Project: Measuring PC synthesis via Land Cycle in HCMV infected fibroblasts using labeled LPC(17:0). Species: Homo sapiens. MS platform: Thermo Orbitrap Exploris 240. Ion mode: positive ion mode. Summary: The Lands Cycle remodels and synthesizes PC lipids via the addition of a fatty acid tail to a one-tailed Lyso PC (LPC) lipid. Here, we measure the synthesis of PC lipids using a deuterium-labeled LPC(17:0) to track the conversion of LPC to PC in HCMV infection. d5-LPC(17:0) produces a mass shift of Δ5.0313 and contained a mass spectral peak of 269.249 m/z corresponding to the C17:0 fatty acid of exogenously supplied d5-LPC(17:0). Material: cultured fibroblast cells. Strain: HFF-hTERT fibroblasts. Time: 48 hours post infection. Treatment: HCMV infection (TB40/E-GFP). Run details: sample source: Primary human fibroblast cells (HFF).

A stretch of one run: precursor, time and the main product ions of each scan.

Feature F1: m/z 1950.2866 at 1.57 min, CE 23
177.3953   611
202.0888   999
210.9344   522
221.8213   655
344.9468   506
540.3893   573
1408.3732   554
1651.8594   518

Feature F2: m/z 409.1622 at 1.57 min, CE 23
160.1494   172
308.8076   389
318.7926   999
319.7923   152
336.8019   589
409.1617   564

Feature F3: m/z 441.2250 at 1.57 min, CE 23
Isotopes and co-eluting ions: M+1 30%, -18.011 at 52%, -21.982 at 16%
82.9544   48
441.2245   999

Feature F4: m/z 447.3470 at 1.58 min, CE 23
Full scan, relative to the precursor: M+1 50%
131.0994   471
134.1267   456
137.0956   460
150.9207   509
202.0889   999
229.8768   508
230.7951   553
271.7452   503
314.1748   492
316.8904   423
384.1842   560

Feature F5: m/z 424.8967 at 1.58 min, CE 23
50.0722   873
86.8622   939
145.1376   865
184.8257   767
198.0091   875
215.2007   792
270.0752   792
326.3788   875
401.1711   999

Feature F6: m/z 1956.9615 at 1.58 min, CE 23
459.3103   999
733.1627   966
1037.0837   879
1176.2222   939
1703.5076   932

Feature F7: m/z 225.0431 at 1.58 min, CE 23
63.9940   207
119.0572   242
157.1838   226
211.8380   245
225.0431   999

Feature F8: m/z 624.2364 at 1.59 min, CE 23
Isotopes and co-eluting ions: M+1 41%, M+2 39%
83.0342   693
126.9060   652
222.0042   805
247.8523   760
252.2887   676
260.9598   674
278.7314   999
609.8223   797

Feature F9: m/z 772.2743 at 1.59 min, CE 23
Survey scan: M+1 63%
84.7436   903
107.9673   991
170.6845   905
193.8696   952
369.4612   999
376.3842   889

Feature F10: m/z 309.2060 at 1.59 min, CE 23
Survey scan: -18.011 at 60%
51.5512   843
58.8035   815
65.6812   899
68.3136   774
70.5068   874
75.1535   862
90.1835   938
105.7115   856
113.4800   884
147.4616   854
170.9110   924
205.0229   999
207.2338   898

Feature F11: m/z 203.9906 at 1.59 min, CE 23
59.8428   108
66.3068   124
74.3379   119
87.3434   124
88.9782   130
89.1422   111
104.2270   122
120.4349   124
133.2247   107
203.9906   999

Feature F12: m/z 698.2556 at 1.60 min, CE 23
88.9781   561
112.8419   488
115.8634   519
144.9240   437
149.0457   614
169.2056   418
202.0657   792
221.0849   937
239.0958   999
295.1035   543
321.0123   436
369.1235   924
561.5190   458
573.2894   529
634.7026   432

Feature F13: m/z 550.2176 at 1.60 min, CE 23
120.8764   864
123.0685   898
172.9365   916
242.1603   941
257.8391   883
287.2919   875
300.7366   999
348.8924   894
498.0717   918

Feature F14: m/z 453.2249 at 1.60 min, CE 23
58.9059   220
78.9298   206
126.0492   252
453.2239   999

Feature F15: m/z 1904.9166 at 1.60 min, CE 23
222.2788   639
277.3693   844
362.9242   758
497.8359   689
1073.1073   735
1621.1698   999
1786.6753   912

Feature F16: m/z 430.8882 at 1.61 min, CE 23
77.9371   546
134.9782   460
138.1591   403
195.9313   468
202.0657   999
333.3712   512
360.0271   642
361.0267   901

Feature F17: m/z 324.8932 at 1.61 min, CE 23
95.1059   922
264.9305   939
316.1074   999

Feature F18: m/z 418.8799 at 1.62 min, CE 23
77.1100   749
130.0913   781
335.8528   999
385.2487   778

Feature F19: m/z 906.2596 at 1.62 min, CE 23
134.1553   590
171.8277   635
202.0443   556
326.1975   595
343.7389   609
355.0698   787
429.0885   999
454.9856   624
481.9449   726
609.4069   726
789.0047   595
876.7646   683

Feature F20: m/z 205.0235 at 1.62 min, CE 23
49.0400   108
88.9781   123
205.0230   999

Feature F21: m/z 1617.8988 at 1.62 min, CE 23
168.5238   903
176.4406   779
183.2187   838
284.6000   999
299.9193   801
363.3584   838
466.2253   813
482.4673   900
601.2388   859

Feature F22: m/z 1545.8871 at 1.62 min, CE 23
172.1234   783
221.8365   793
317.1821   999
339.8927   884
518.6323   847

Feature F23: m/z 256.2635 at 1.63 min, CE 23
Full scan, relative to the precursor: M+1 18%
177.7951   11
188.0547   12
202.0656   21
256.2634   999

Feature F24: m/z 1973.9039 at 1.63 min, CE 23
193.2668   731
243.7317   803
272.6945   667
334.2082   879
388.9046   812
480.7224   808
657.8957   810
722.2103   996
1351.6953   806
1358.4862   999

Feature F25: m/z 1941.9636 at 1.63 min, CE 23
233.3733   916
353.4203   902
501.3578   778
506.2865   816
527.1493   887
612.7370   825
665.7867   735
977.7775   819
1754.0637   923
1871.6685   999

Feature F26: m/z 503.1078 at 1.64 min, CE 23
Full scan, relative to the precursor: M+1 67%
56.0340   289
64.9905   268
99.9876   294
148.9933   259
167.0561   309
175.8159   236
184.9325   260
190.7722   284
198.0259   257
202.0655   455
281.0511   576
299.0623   804
359.0290   473
393.4064   276
415.0371   999

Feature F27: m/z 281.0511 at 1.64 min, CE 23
167.9818   354
259.0915   360
281.0508   999

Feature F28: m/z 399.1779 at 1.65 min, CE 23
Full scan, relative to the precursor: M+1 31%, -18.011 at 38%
59.9365   24
64.0878   22
94.0865   22
399.1776   999

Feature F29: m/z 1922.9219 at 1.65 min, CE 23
159.8996   818
244.6732   900
248.1661   881
277.4962   937
313.1085   787
445.1602   831
790.5105   999
1180.0411   935

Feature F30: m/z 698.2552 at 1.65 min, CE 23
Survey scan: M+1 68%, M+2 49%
96.8722   823
270.7314   774
315.2417   902
325.9660   999
337.8629   757
356.8150   684
401.0293   794
520.1188   772
592.4058   869

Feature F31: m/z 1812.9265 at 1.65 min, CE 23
165.5177   772
179.4854   851
277.3285   830
308.1483   768
337.6310   707
633.0719   823
698.2957   751
1169.3004   869
1366.7007   999

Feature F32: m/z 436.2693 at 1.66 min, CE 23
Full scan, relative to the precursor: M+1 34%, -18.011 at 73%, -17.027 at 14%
73.1338   906
83.0202   987
89.4298   920
100.5082   854
101.3207   999
102.9140   807
113.9027   987

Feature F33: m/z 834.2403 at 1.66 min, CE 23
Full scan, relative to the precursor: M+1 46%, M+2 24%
121.1056   886
175.9548   891
309.1663   991
483.3261   907
563.4067   921
611.4736   909
785.6520   999

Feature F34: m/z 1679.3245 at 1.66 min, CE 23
168.1837   520
200.0453   504
202.0888   999
213.4735   473
214.7124   442
495.4986   500
637.8333   536

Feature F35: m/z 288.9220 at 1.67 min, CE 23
62.9947   255
65.0097   264
83.9028   351
90.9767   999
120.0385   278
194.0190   230
199.1125   296
220.9346   790
254.1146   238

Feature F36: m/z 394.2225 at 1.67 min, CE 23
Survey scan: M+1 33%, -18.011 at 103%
206.8811   867
300.9349   883
331.1857   999
365.9398   832

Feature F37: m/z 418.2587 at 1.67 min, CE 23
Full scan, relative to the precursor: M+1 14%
79.9178   814
130.8375   999
178.1141   864
219.0405   889
223.8508   764

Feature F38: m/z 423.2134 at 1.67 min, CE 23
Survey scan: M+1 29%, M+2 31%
51.9514   91
64.0969   96
77.9784   86
80.0709   95
133.1305   87
140.0293   77
141.9104   80
164.0600   83
235.1716   82
301.8339   79
337.9515   81
423.2136   999

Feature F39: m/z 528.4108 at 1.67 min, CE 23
57.9925   630
58.9141   733
164.0361   583
167.2164   607
425.6877   657
511.3835   999
516.0059   574

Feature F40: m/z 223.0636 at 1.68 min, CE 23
64.0903   91
91.0141   94
141.8723   107
195.0699   83
199.9464   118
223.0633   999
